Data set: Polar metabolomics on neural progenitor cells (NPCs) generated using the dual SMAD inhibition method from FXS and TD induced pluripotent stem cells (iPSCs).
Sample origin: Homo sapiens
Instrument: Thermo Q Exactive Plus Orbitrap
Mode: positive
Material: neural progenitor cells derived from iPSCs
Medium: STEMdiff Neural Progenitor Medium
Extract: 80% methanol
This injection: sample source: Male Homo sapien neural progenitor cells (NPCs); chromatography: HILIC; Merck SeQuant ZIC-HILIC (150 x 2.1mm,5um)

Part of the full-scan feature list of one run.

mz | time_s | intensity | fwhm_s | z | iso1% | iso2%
212.085 | 430 | 7.6e4 | 23 | - | - | -
268.212 | 430 | 7.5e4 | 19 | - | - | -
316.188 | 430 | 4.7e4 | 16 | - | - | -
198.112 | 430 | 4.3e4 | 9 | - | - | -
340.268 | 430 | 4.0e4 | 11 | - | - | -
385.129 | 431 | 6.0e5 | 13 | 1 | 15 | -
244.129 | 431 | 4.6e5 | 14 | - | - | -
274.187 | 431 | 3.7e5 | 14 | - | - | -
181.008 | 431 | 3.0e5 | 13 | - | - | -
115.087 | 431 | 1.7e5 | 144 | - | - | -
203.223 | 431 | 1.3e5 | 47 | - | - | -
155.154 | 431 | 1.2e5 | 27 | - | - | -
245.137 | 431 | 8.5e4 | 11 | - | - | -
190.050 | 431 | 7.1e4 | 13 | - | - | -
343.161 | 431 | 6.9e4 | 13 | - | - | -
225.196 | 431 | 6.7e4 | 43 | - | - | -
168.069 | 431 | 5.6e4 | 17 | - | - | -
278.211 | 431 | 5.2e4 | 14 | - | - | -
317.145 | 431 | 5.1e4 | 10 | - | - | -
143.040 | 431 | 4.9e4 | 11 | - | - | -
364.118 | 431 | 4.8e4 | 7 | - | - | -
213.123 | 433 | 5.1e5 | 14 | 1 | 16 | -
307.026 | 433 | 9.0e4 | 13 | - | - | -
143.154 | 433 | 6.9e4 | 41 | - | - | -
214.253 | 433 | 6.8e4 | 47 | - | - | -
130.123 | 433 | 4.4e4 | 26 | - | - | -
141.077 | 433 | 4.3e4 | 10 | - | - | -
175.108 | 433 | 4.0e4 | 17 | - | - | -
188.035 | 434 | 3.1e5 | 10 | - | - | -
163.075 | 434 | 1.3e5 | 67 | - | - | -
239.128 | 434 | 6.4e4 | 21 | - | - | -
267.159 | 434 | 4.2e4 | 9 | - | - | -
101.017 | 435 | 5.1e5 | 14 | - | - | -
474.292 | 435 | 1.3e5 | 10 | - | - | -
183.160 | 435 | 8.5e4 | 63 | - | - | -
389.214 | 435 | 5.0e4 | 10 | - | - | -
151.087 | 435 | 4.5e4 | 27 | - | - | -
107.071 | 435 | 4.2e4 | 13 | - | - | -
284.197 | 437 | 2.5e5 | 31 | - | - | -
340.099 | 437 | 1.7e5 | 13 | - | - | -
202.071 | 437 | 6.6e4 | 9 | - | - | -
300.202 | 437 | 5.3e4 | 20 | - | - | -
312.167 | 437 | 4.3e4 | 11 | - | - | -
182.118 | 437 | 4.0e4 | 6 | - | - | -
120.056 | 437 | 3.9e4 | 11 | - | - | -
146.081 | 438 | 3.2e5 | 119 | - | - | -
402.094 | 438 | 1.3e5 | 10 | - | - | -
75.056 | 438 | 1.3e5 | 68 | - | - | -
428.275 | 438 | 9.8e4 | 13 | - | - | -
149.096 | 438 | 8.4e4 | 60 | - | - | -
256.979 | 438 | 7.8e4 | 7 | - | - | -
544.457 | 438 | 7.1e4 | 39 | - | - | -
199.083 | 438 | 5.5e4 | 7 | - | - | -
436.342 | 438 | 4.3e4 | 7 | - | - | -
140.126 | 438 | 3.8e4 | 9 | - | - | -
291.021 | 440 | 4.4e5 | 11 | - | - | -
380.112 | 440 | 3.3e5 | 11 | 1 | 21 | -
292.115 | 440 | 2.0e5 | 10 | - | - | -
325.035 | 440 | 1.5e5 | 9 | - | - | -
182.033 | 440 | 1.3e5 | 31 | - | - | -
285.013 | 440 | 9.1e4 | 7 | - | - | -
140.011 | 440 | 8.4e4 | 11 | - | - | -
246.181 | 440 | 7.9e4 | 10 | - | - | -
348.980 | 440 | 7.1e4 | 9 | - | - | -
377.229 | 440 | 6.1e4 | 24 | - | - | -
105.070 | 440 | 5.8e4 | 43 | - | - | -
159.100 | 440 | 4.5e4 | 10 | - | - | -
168.123 | 440 | 4.3e4 | 17 | - | - | -
210.149 | 440 | 4.0e4 | 11 | - | - | -
406.132 | 441 | 4.1e5 | 9 | - | - | -
203.103 | 441 | 3.2e5 | 14 | - | - | -
277.089 | 441 | 3.1e5 | 10 | - | - | -
98.985 | 441 | 2.8e5 | 11 | - | - | -
425.170 | 441 | 2.1e5 | 9 | - | - | -
173.021 | 441 | 1.9e5 | 11 | - | - | -
235.092 | 441 | 1.8e5 | 10 | - | - | -
259.092 | 441 | 1.7e5 | 10 | - | - | -
143.045 | 441 | 1.2e5 | 9 | - | - | -
279.119 | 441 | 9.9e4 | 16 | - | - | -
141.006 | 441 | 5.5e4 | 13 | - | - | -
198.124 | 441 | 5.1e4 | 14 | - | - | -
82.066 | 441 | 4.5e4 | 19 | - | - | -
169.097 | 441 | 4.5e4 | 13 | - | - | -
300.165 | 443 | 3.5e5 | 9 | - | - | -
429.208 | 443 | 3.3e5 | 9 | 1 | 19 | -
284.164 | 443 | 1.7e5 | 9 | - | - | -
295.042 | 443 | 1.3e5 | 9 | - | - | -
472.240 | 443 | 1.0e5 | 13 | - | - | -
223.119 | 443 | 9.9e4 | 64 | - | - | -
146.027 | 443 | 6.7e4 | 27 | - | - | -
267.173 | 443 | 6.4e4 | 31 | - | - | -
213.016 | 443 | 4.5e4 | 7 | - | - | -
375.224 | 443 | 3.9e4 | 13 | - | - | -
309.042 | 444 | 4.6e5 | 9 | - | - | -
204.087 | 444 | 4.2e5 | 21 | - | - | -
168.077 | 444 | 3.6e5 | 10 | - | - | -
254.069 | 444 | 2.1e5 | 11 | - | - | -
117.066 | 444 | 1.8e5 | 13 | - | - | -
331.121 | 444 | 1.7e5 | 9 | - | - | -
308.045 | 444 | 1.4e5 | 7 | - | - | -
332.075 | 444 | 1.2e5 | 9 | - | - | -
241.032 | 444 | 1.2e5 | 9 | - | - | -
330.129 | 444 | 1.2e5 | 11 | - | - | -
272.134 | 444 | 1.2e5 | 6 | - | - | -
255.107 | 444 | 1.1e5 | 7 | - | - | -
147.076 | 444 | 9.9e4 | 28 | - | - | -
289.049 | 444 | 9.4e4 | 19 | - | - | -
387.019 | 444 | 9.3e4 | 6 | - | - | -
263.074 | 444 | 9.1e4 | 6 | - | - | -
423.141 | 444 | 8.0e4 | 7 | - | - | -
124.898 | 444 | 7.4e4 | 9 | - | - | -
313.176 | 444 | 6.8e4 | 44 | - | - | -
211.133 | 444 | 5.1e4 | 20 | - | - | -
167.154 | 444 | 4.4e4 | 11 | - | - | -
112.095 | 444 | 4.3e4 | 11 | - | - | -
80.948 | 445 | 5.1e5 | 26 | - | - | -
384.150 | 445 | 4.7e5 | 10 | - | - | -
222.097 | 445 | 2.9e5 | 11 | - | - | -
138.055 | 445 | 2.8e5 | 20 | - | - | -
366.139 | 445 | 1.6e5 | 14 | - | - | -
374.156 | 445 | 1.4e5 | 10 | - | - | -
410.095 | 445 | 1.3e5 | 10 | - | - | -
212.103 | 445 | 1.1e5 | 19 | - | - | -
189.094 | 445 | 6.9e4 | 7 | - | - | -
351.031 | 445 | 4.8e4 | 10 | - | - | -
199.170 | 445 | 3.9e4 | 9 | - | - | -
303.090 | 447 | 4.7e5 | 10 | - | - | -
262.128 | 447 | 3.9e5 | 10 | - | - | -
382.064 | 447 | 2.3e5 | 11 | - | - | -
186.076 | 447 | 1.6e5 | 26 | - | - | -
408.060 | 447 | 1.2e5 | 11 | - | - | -
142.948 | 447 | 1.1e5 | 56 | - | - | -
373.151 | 447 | 1.1e5 | 7 | - | - | -
330.083 | 447 | 9.9e4 | 9 | - | - | -
209.083 | 447 | 9.6e4 | 11 | - | - | -
220.064 | 447 | 9.0e4 | 13 | - | - | -
188.018 | 447 | 8.5e4 | 9 | - | - | -
269.049 | 447 | 8.5e4 | 10 | - | - | -
329.016 | 447 | 8.4e4 | 10 | - | - | -
260.124 | 447 | 8.0e4 | 17 | - | - | -
198.965 | 447 | 7.4e4 | 24 | - | - | -
407.064 | 447 | 7.0e4 | 6 | - | - | -
217.894 | 447 | 6.7e4 | 16 | - | - | -
239.031 | 447 | 6.6e4 | 7 | - | - | -
139.050 | 447 | 6.3e4 | 39 | - | - | -
212.109 | 447 | 6.0e4 | 13 | - | - | -
126.092 | 447 | 5.7e4 | 24 | - | - | -
191.093 | 447 | 4.4e4 | 9 | - | - | -
365.207 | 447 | 4.2e4 | 11 | - | - | -
267.137 | 448 | 6.0e5 | 13 | 1 | 11 | -
286.063 | 448 | 3.0e5 | 10 | - | - | -
251.039 | 448 | 2.8e5 | 13 | - | - | -
164.930 | 448 | 9.7e4 | 14 | - | - | -
83.050 | 450 | 2.6e5 | 16 | - | - | -
313.983 | 450 | 2.6e5 | 13 | - | - | -
447.172 | 450 | 1.9e5 | 10 | - | - | -
391.960 | 450 | 1.6e5 | 11 | - | - | -
212.084 | 450 | 1.3e5 | 26 | - | - | -
233.028 | 450 | 1.3e5 | 11 | - | - | -
96.922 | 450 | 1.2e5 | 24 | - | - | -
200.113 | 450 | 1.1e5 | 14 | - | - | -
226.109 | 450 | 1.0e5 | 14 | - | - | -
270.119 | 450 | 6.9e4 | 13 | - | - | -
173.062 | 450 | 6.5e4 | 10 | - | - | -
250.042 | 450 | 5.9e4 | 6 | - | - | -
292.785 | 450 | 5.1e4 | 7 | - | - | -
129.055 | 451 | 6.2e5 | 16 | - | - | -
165.076 | 451 | 4.7e5 | 17 | - | - | -
236.150 | 451 | 3.8e5 | 14 | 2 | 21 | -
147.065 | 451 | 3.6e5 | 14 | - | - | -
111.044 | 451 | 3.1e5 | 16 | - | - | -
178.123 | 451 | 3.0e5 | 57 | - | - | -
214.099 | 451 | 1.6e5 | 33 | - | - | -
264.108 | 451 | 1.4e5 | 11 | - | - | -
350.101 | 451 | 1.2e5 | 13 | - | - | -
230.186 | 451 | 1.1e5 | 9 | - | - | -
200.962 | 451 | 9.5e4 | 20 | - | - | -
309.094 | 451 | 8.8e4 | 26 | - | - | -
252.144 | 451 | 5.5e4 | 26 | - | - | -
172.146 | 451 | 5.1e4 | 21 | - | - | -
82.945 | 453 | 1.8e5 | 27 | - | - | -
213.094 | 453 | 1.1e5 | 28 | - | - | -
160.116 | 453 | 1.1e5 | 61 | - | - | -
192.087 | 453 | 1.1e5 | 10 | - | - | -
163.071 | 453 | 9.1e4 | 14 | - | - | -
251.070 | 453 | 7.8e4 | 26 | - | - | -
200.008 | 453 | 7.1e4 | 16 | - | - | -
174.087 | 454 | 2.4e5 | 20 | - | - | -
442.059 | 454 | 2.0e5 | 10 | - | - | -
99.044 | 454 | 1.3e5 | 19 | - | - | -
219.097 | 454 | 1.2e5 | 16 | - | - | -
275.135 | 454 | 1.1e5 | 21 | - | - | -
108.056 | 454 | 1.0e5 | 41 | - | - | -
178.077 | 455 | 6.2e5 | 9 | - | - | -
717.061 | 455 | 5.7e5 | 10 | - | - | -
446.053 | 455 | 5.5e5 | 11 | - | - | -
241.129 | 455 | 4.5e5 | 11 | - | - | -
444.056 | 455 | 4.4e5 | 11 | - | - | -
177.044 | 455 | 3.7e5 | 11 | - | - | -
102.128 | 455 | 3.7e5 | 67 | - | - | -
